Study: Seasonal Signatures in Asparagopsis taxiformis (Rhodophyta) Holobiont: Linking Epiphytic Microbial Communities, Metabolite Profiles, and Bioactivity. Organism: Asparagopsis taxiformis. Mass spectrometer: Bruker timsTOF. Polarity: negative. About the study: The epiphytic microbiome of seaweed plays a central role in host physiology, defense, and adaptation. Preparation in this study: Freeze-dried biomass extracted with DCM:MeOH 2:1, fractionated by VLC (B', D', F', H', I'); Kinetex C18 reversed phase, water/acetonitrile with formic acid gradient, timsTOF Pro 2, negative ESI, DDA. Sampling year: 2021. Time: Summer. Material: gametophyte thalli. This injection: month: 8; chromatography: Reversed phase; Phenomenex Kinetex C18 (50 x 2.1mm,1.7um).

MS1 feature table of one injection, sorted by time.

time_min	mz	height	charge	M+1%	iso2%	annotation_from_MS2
0.44	124.9914	5.0e5	1	2	5
0.44	193.0718	1.4e4	-	-	-
0.44	152.0024	1.0e4	-	-	-
0.44	201.9907	7.8e3	-	-	-
0.47	253.0929	7.1e5	1	10	-	C9H17O8-
0.47	141.0168	4.6e5	-	-	-
0.47	333.0191	2.1e5	1	10	93
0.47	138.8751	2.1e5	-	-	-
0.47	116.9724	2.0e5	1	2	34
0.47	136.8774	1.6e5	-	-	-
0.47	152.8837	8.1e4	-	-	-
0.47	150.8866	7.8e4	-	-	-
0.47	182.8249	6.0e4	-	-	-
0.47	210.8422	5.9e4	-	-	-
0.47	268.8011	5.5e4	-	-	-
0.47	196.8336	5.4e4	-	-	-
0.47	182.9500	5.3e4	-	-	-
0.47	313.1141	5.0e4	-	-	-	C11H21O10-
0.47	208.8454	4.9e4	-	-	-
0.47	280.9788	4.6e4	-	-	-
0.47	256.9343	3.7e4	-	-	-
0.47	254.7924	3.5e4	-	-	-
0.47	194.8360	3.5e4	-	-	-
0.47	266.8042	3.4e4	-	-	-
0.47	270.7981	3.3e4	-	-	-
0.47	180.8270	3.2e4	-	-	-
0.47	212.8393	3.1e4	-	-	-
0.47	184.8228	3.1e4	-	-	-
0.47	312.7509	2.9e4	-	-	-
0.47	232.8897	2.7e4	-	-	-
0.47	234.8869	2.6e4	-	-	-
0.47	247.9792	2.6e4	-	-	-
0.47	314.7481	2.6e4	-	-	-
0.47	154.8808	2.5e4	-	-	-
0.47	256.7896	2.4e4	-	-	-
0.47	338.9372	2.4e4	-	-	-
0.47	258.9312	2.3e4	-	-	-
0.47	198.8310	2.2e4	-	-	-
0.47	316.8900	2.0e4	-	-	-
0.47	292.8456	2.0e4	-	-	-
